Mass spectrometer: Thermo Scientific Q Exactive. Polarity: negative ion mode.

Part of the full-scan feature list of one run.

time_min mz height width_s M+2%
1.04 143.916 2.0e5 6 -
1.05 160.935 9.2e5 7 -
1.05 116.929 8.2e5 13 -
1.05 158.939 4.8e5 7 -
1.05 159.939 2.8e5 7 -
1.05 99.926 2.5e5 7 -
1.10 91.022 5.6e5 2 -
1.13 598.130 7.2e5 3 29
1.13 672.149 6.8e5 3 38
1.13 524.111 5.9e5 3 -
1.13 746.168 4.4e5 3 40
1.13 74.990 2.9e5 3 -
1.13 820.187 2.6e5 3 55
1.13 248.973 2.2e5 3 -
1.13 600.110 1.8e5 2 -
1.14 489.277 5.3e5 5 -
1.14 450.093 2.2e5 2 -
1.15 150.009 1.3e6 5 -
1.15 417.597 7.4e5 3 -
1.15 473.282 3.4e5 5 -
1.15 313.258 3.3e5 3 -
1.15 669.175 3.0e5 5 -
1.15 223.136 2.7e5 3 -
1.15 243.053 2.7e5 7 -
1.15 743.193 2.5e5 5 -
1.15 226.028 2.0e5 8 -
1.16 165.041 6.9e7 5 7
1.16 149.009 1.3e7 5 7
1.16 166.040 7.2e6 5 4
1.16 166.044 3.0e6 5 7
1.16 387.097 2.7e6 5 17
1.16 94.981 1.2e6 7 -
1.16 74.990 8.2e5 2 -
1.16 389.540 6.9e5 3 -
1.16 463.095 3.5e5 5 -
1.16 595.156 2.8e5 4 -
1.16 698.286 2.6e5 3 -
1.16 247.044 2.6e5 5 -
1.16 539.093 2.3e5 5 -
1.16 687.131 2.2e5 4 -
1.16 447.118 1.9e5 6 -
1.16 305.161 1.6e5 10 -
1.17 91.022 7.5e6 3 5
1.17 521.082 1.5e6 5 28
1.17 389.046 1.5e6 2 -
1.17 417.049 1.0e6 4 -
1.17 723.595 9.5e5 5 13
1.17 393.278 7.9e5 6 43
1.17 445.353 7.7e5 5 -
1.17 581.049 5.6e5 6 33
1.17 695.312 5.3e5 7 -
1.17 507.085 5.0e5 5 16
1.17 91.957 4.4e5 6 -
1.17 92.022 4.1e5 6 -
1.17 181.009 3.2e5 15 -
1.17 173.025 3.1e5 6 -
1.17 655.068 3.0e5 5 -
1.17 722.599 2.7e5 6 -
1.17 613.112 2.7e5 5 -
1.17 94.001 2.6e5 6 -
1.17 233.155 2.5e5 8 -
1.17 457.226 2.5e5 3 -
1.17 465.074 2.0e5 5 -
1.17 595.101 2.0e5 4 -
1.17 376.271 1.9e5 4 -
1.17 599.114 1.8e5 5 -
1.17 676.108 1.7e5 5 -
1.18 389.291 2.0e8 5 3
1.18 417.322 1.4e8 6 3
1.18 313.079 5.2e7 6 13
1.18 314.078 9.0e6 6 10
1.18 93.001 4.7e6 6 4
1.18 695.563 3.2e6 5 10
1.18 146.966 1.9e6 6 -
1.18 420.297 1.6e6 6 -
1.18 403.306 1.3e6 6 -
1.18 375.275 9.4e5 6 -
1.18 365.246 8.4e5 7 48
1.18 694.567 7.8e5 6 -
1.18 339.200 7.6e5 5 -
1.18 666.536 7.6e5 5 -
1.18 433.317 6.8e5 5 -
1.18 445.084 4.1e5 6 -
1.18 461.348 3.6e5 5 -
1.18 429.195 3.3e5 5 -
1.18 93.973 3.2e5 6 -
1.18 602.089 2.8e5 5 -
1.18 427.287 2.7e5 6 -
1.18 250.145 2.4e5 5 -
1.18 415.307 2.2e5 5 -
1.18 205.160 2.1e5 7 -
1.18 597.080 1.7e5 5 -
1.18 465.092 1.7e5 3 -
1.18 443.248 1.6e5 5 -
1.19 447.064 6.2e6 6 19
1.19 371.066 3.6e6 5 15
1.19 434.266 3.2e6 5 7
1.19 374.245 2.9e6 6 -
1.19 667.532 2.9e6 5 9
1.19 325.184 1.6e6 5 -
1.19 433.066 1.4e6 7 23
1.19 437.240 1.3e6 5 -
1.19 389.077 1.0e6 5 -
1.19 167.020 8.9e5 6 -
1.19 265.148 6.7e5 5 -
1.19 165.108 4.7e5 5 -
1.19 361.187 4.0e5 6 -
1.19 373.100 3.9e5 5 -
1.19 523.062 3.3e5 6 -
1.19 491.359 3.1e5 5 -
1.19 505.051 2.8e5 5 -
1.19 317.072 2.8e5 6 -
1.19 390.075 2.7e5 5 -
1.19 339.327 2.7e5 6 -
1.19 525.041 2.2e5 4 -
1.19 358.013 2.0e5 7 -
1.19 221.155 2.0e5 8 -
1.19 641.016 1.9e5 4 -
1.20 224.028 6.0e6 8 6
1.20 359.048 2.2e6 7 13
1.20 473.218 2.2e6 5 -
1.20 311.169 1.8e6 6 -
1.20 389.043 1.2e6 3 -
1.20 389.535 1.1e6 3 -
1.20 507.030 1.1e6 6 25
1.20 392.265 8.6e5 7 -
1.20 463.327 7.9e5 4 -
1.20 417.593 7.3e5 5 -
1.20 164.972 5.7e5 3 -
1.20 361.260 5.3e5 5 -
1.20 141.070 4.5e5 8 -
1.20 403.270 3.9e5 5 -
1.20 376.041 3.6e5 5 -
1.20 431.301 3.6e5 5 -
1.20 528.070 3.0e5 5 -
1.20 525.095 1.7e5 4 -
1.20 566.997 1.7e5 6 -
1.20 404.301 1.6e5 5 -
1.20 377.039 1.6e5 5 -
1.21 239.060 8.2e7 8 10
1.21 223.028 4.1e7 8 9
1.21 240.059 1.3e7 8 6
1.21 297.047 1.1e7 7 12
1.21 298.047 2.0e6 7 10
1.21 431.032 5.3e5 7 24
1.21 301.166 3.7e5 7 -
1.21 415.288 3.1e5 8 -
1.21 237.150 3.0e5 5 -
1.21 443.319 2.9e5 7 -
1.21 321.063 2.7e5 6 -
1.21 375.079 2.6e5 5 -
1.21 150.989 2.6e5 8 -
1.21 325.311 2.4e5 5 -
1.21 585.008 2.3e5 3 -
1.22 373.045 1.4e7 6 16
1.22 315.058 1.8e6 5 16
1.22 299.081 1.0e6 5 -
1.22 389.047 8.0e5 3 -
1.22 449.043 6.5e5 6 21
1.22 417.053 5.2e5 3 -
1.22 454.051 4.7e5 5 -
1.22 168.999 3.3e5 6 -
1.22 316.057 3.1e5 7 -
1.22 511.043 3.0e5 5 -
1.22 164.973 2.9e5 5 -
1.22 265.075 2.5e5 9 -
1.22 435.045 2.0e5 5 -
1.22 451.077 1.6e5 3 -
1.23 433.012 1.1e6 6 19
1.23 311.296 8.9e5 5 -
1.23 451.023 3.6e5 6 -
1.23 391.056 2.6e5 5 -
1.23 509.010 2.6e5 6 -
1.23 391.074 2.4e5 7 -
1.23 367.322 2.4e5 5 -
1.23 510.988 2.3e5 5 -
1.24 283.264 4.9e7 3 2
1.24 365.267 1.2e6 3 -
1.24 641.572 9.2e5 3 14
1.24 434.991 4.0e5 4 -
1.24 343.285 3.6e5 3 -
1.24 353.306 3.6e5 4 -
1.24 297.280 2.8e5 4 -
1.24 345.282 2.7e5 3 -
1.24 613.541 2.4e6 3 9
1.24 377.004 9.9e5 4 -
1.24 281.249 8.7e5 4 -
1.24 357.014 8.3e5 7 -
1.24 358.993 7.4e5 5 -
1.24 302.985 3.7e5 5 -
1.24 437.025 2.3e5 4 -
1.24 284.974 2.3e5 6 -
1.24 359.992 2.0e5 3 -
1.24 467.063 1.9e5 3 -
1.25 255.233 5.8e7 3 1
1.25 299.026 2.1e7 3 13
1.25 225.008 4.7e6 7 10
1.25 300.026 4.0e6 3 7
1.25 585.510 2.1e6 2 -
1.25 301.006 1.7e6 3 -
1.25 337.236 1.7e6 2 -
1.25 375.025 1.4e6 6 13
1.25 317.037 6.7e5 2 -
1.25 339.290 6.3e5 4 -
1.25 226.007 6.1e5 7 -
1.25 269.249 5.5e5 3 -
1.25 282.995 5.1e5 7 -
1.25 317.250 3.3e5 2 -
1.25 302.005 3.1e5 3 -
1.25 285.029 2.7e5 4 -
1.25 655.300 2.5e5 2 -
1.25 303.002 2.1e5 3 -
1.25 341.306 2.0e5 6 -
1.25 307.011 1.8e5 3 -
1.25 226.987 1.7e5 4 -
1.25 381.030 1.7e5 5 -
1.25 361.027 1.7e5 3 -
1.25 363.202 1.6e5 10 -
1.25 279.233 1.6e5 3 -
1.26 225.062 5.3e6 3 6
1.26 241.039 4.4e6 3 10
1.26 301.060 8.1e5 3 -
1.26 380.033 7.3e5 3 -
1.26 311.259 7.3e5 3 -
1.26 325.275 7.1e5 3 -
1.26 242.039 6.4e5 3 -
1.26 140.963 6.4e5 3 -
1.26 315.254 5.7e5 3 -
1.26 226.062 4.9e5 3 -
1.26 227.202 4.4e5 3 -
1.26 343.033 3.5e5 3 -
1.26 253.217 3.3e5 3 -
1.26 98.949 2.4e5 5 -
1.26 301.217 1.6e5 3 -
1.27 269.212 3.1e6 3 -
1.27 297.243 3.1e6 3 -
1.27 271.228 1.6e6 3 -
1.27 299.259 1.3e6 3 -
1.27 293.176 1.0e6 3 -
1.27 313.275 5.6e5 3 -
1.27 285.243 4.3e5 3 -
1.27 239.129 4.3e5 3 -
1.27 313.238 3.0e5 3 -
1.27 295.228 2.4e5 2 -
1.27 311.223 2.2e5 2 -
1.27 227.165 2.1e5 4 -
1.27 283.192 2.1e5 2 -
1.27 333.155 1.7e5 10 -
1.27 355.285 1.7e5 3 -
1.27 309.244 1.6e5 2 -
1.27 289.129 1.6e5 6 -
1.28 259.119 6.6e5 6 -
1.28 158.939 5.2e5 7 -
1.28 160.935 4.6e5 5 -
1.28 187.097 3.4e5 13 -
1.28 213.150 3.3e5 5 -
1.28 285.207 2.6e5 3 -
1.28 217.108 1.9e5 4 -
1.28 159.939 1.8e5 4 -
1.28 327.254 1.7e5 3 -
1.28 317.160 1.6e5 13 -
1.29 83.025 6.1e6 16 -
1.29 112.986 2.3e6 27 -
1.29 140.964 8.0e5 4 -
1.29 242.176 5.7e5 4 -
1.29 159.066 5.3e5 18 -
1.29 134.866 5.0e5 9 -
1.29 155.874 4.6e5 11 -
1.29 215.092 4.4e5 10 -
1.29 277.129 3.2e5 10 -
1.29 201.077 2.3e5 13 -
1.29 231.087 2.3e5 10 -
1.29 177.077 2.3e5 12 -
1.29 273.134 2.3e5 5 -
1.29 243.124 2.2e5 13 -
1.29 233.103 2.2e5 14 -
1.29 245.103 2.0e5 12 -
1.29 173.045 1.9e5 15 -
1.29 291.145 1.7e5 14 -
1.30 132.868 1.7e6 8 -
1.30 134.865 9.1e5 8 -
1.30 145.051 9.1e5 15 -
1.30 174.992 5.3e5 12 -
1.30 136.863 4.5e5 7 -
1.30 218.006 3.9e5 14 -
1.30 146.908 3.7e5 11 -
1.30 99.926 3.3e5 10 -
1.30 165.019 2.5e5 11 -
1.30 115.004 2.4e5 3 -
1.30 203.092 2.0e5 13 -
1.30 161.082 2.0e5 13 -
1.31 125.899 6.9e5 10 -
1.32 201.025 1.0e6 13 14
1.32 141.071 8.2e5 8 -
1.32 180.923 7.1e5 6 -
1.32 171.958 4.8e5 8 -
1.32 143.915 2.9e5 10 -
1.32 182.921 2.6e5 4 -
1.32 96.970 1.7e5 10 -
1.32 220.996 1.6e5 12 -
1.33 217.003 6.3e6 15 -
1.33 234.976 3.2e6 16 41
1.33 123.902 3.1e6 9 -
1.33 125.900 1.1e6 9 -
1.33 147.946 6.6e5 8 -
1.33 299.006 4.9e5 12 -
1.33 127.897 4.5e5 9 -
1.33 305.023 3.3e5 18 -
1.33 98.025 3.1e5 27 -
1.33 316.979 2.7e5 12 -
1.33 127.997 2.0e5 19 -
1.33 173.956 1.9e5 6 -
1.33 175.061 1.9e5 13 -
1.33 99.009 1.8e5 19 -
1.34 149.945 2.6e5 9 -
1.34 115.004 2.5e5 13 -
1.34 103.957 1.8e5 7 -
1.34 238.969 1.6e5 16 -
1.35 223.020 1.8e6 19 -
1.35 121.031 1.1e6 36 -
1.35 92.975 4.8e5 27 -
1.35 128.035 3.1e5 15 -
1.35 114.936 2.9e5 13 -
1.35 137.025 2.3e5 27 -
1.35 117.019 2.1e5 24 -
1.36 140.964 8.2e5 2 -
1.36 129.019 2.4e5 15 -
1.36 94.972 1.6e5 21 -
1.37 105.990 1.9e6 23 -
1.38 140.963 7.4e5 3 -
1.41 141.071 6.5e5 5 -
1.42 113.025 2.5e5 23 -
1.43 140.964 7.2e5 5 -
1.45 141.071 6.1e5 8 -
1.47 141.070 5.1e5 4 -
1.52 141.071 5.3e5 5 -
1.57 86.000 3.7e6 34 -
1.57 140.964 3.6e5 4 -
1.61 167.020 4.5e5 21 -
1.61 154.916 1.6e5 15 -
1.62 160.914 2.8e5 13 -
1.62 158.913 1.9e5 17 -
1.62 157.915 1.9e5 11 -
1.65 141.070 4.4e5 7 -
1.69 140.964 3.3e5 4 -
1.72 140.963 4.4e5 10 -
1.76 115.921 2.0e5 19 -
1.88 325.184 5.3e5 9 -
1.88 297.153 3.4e5 9 -
1.88 459.327 2.4e5 12 -
1.89 311.169 7.1e5 9 -
1.89 301.217 3.7e5 6 -
1.89 215.051 3.2e5 12 -
1.89 186.104 3.2e5 38 -
1.89 305.161 1.8e5 7 -
1.90 299.202 6.5e5 4 -
1.90 243.899 2.5e5 3 -
1.90 124.984 1.7e5 9 -
1.91 283.264 6.0e6 5 2
1.91 146.966 3.0e6 7 -
1.91 281.249 5.8e5 5 -
1.91 113.061 4.0e5 9 -
1.91 126.056 3.2e5 25 -
1.91 295.264 1.8e5 5 -
1.92 255.233 8.6e6 4 1
1.92 297.243 1.0e6 3 -
1.92 121.031 8.3e5 3 -
1.92 265.075 6.9e5 3 -
1.92 225.008 6.3e5 5 -
1.92 227.202 3.0e5 3 -
1.92 180.034 2.0e5 3 -
1.92 241.217 2.0e5 4 -
1.93 293.176 2.0e6 2 -
1.93 269.212 9.0e5 2 -
1.93 271.228 6.5e5 3 -
1.93 213.150 6.0e5 3 -
1.93 199.170 5.6e5 4 -
1.93 430.390 5.5e5 3 -
1.93 123.057 5.1e5 3 -
1.93 157.123 4.5e5 5 -
1.93 199.134 3.1e5 3 -
1.93 299.259 3.0e5 2 -
1.93 173.118 2.9e5 3 -
1.93 184.098 2.6e5 3 -
1.93 402.359 2.6e5 3 -
1.93 236.105 2.3e5 2 -
1.93 273.134 2.2e5 4 -
1.93 227.165 2.2e5 2 -
1.93 137.072 1.8e5 3 -
1.93 356.172 1.8e5 2 -
1.93 221.155 1.7e5 2 -
1.94 171.103 5.9e5 9 -
1.94 185.118 3.7e5 4 -
1.94 259.119 3.7e5 4 -
1.94 242.176 3.6e5 3 -
1.94 163.076 2.5e5 3 -
1.94 145.087 1.6e5 4 -
1.94 168.999 1.6e5 4 -
1.95 83.025 6.6e6 5 -
1.95 183.103 4.9e5 5 -
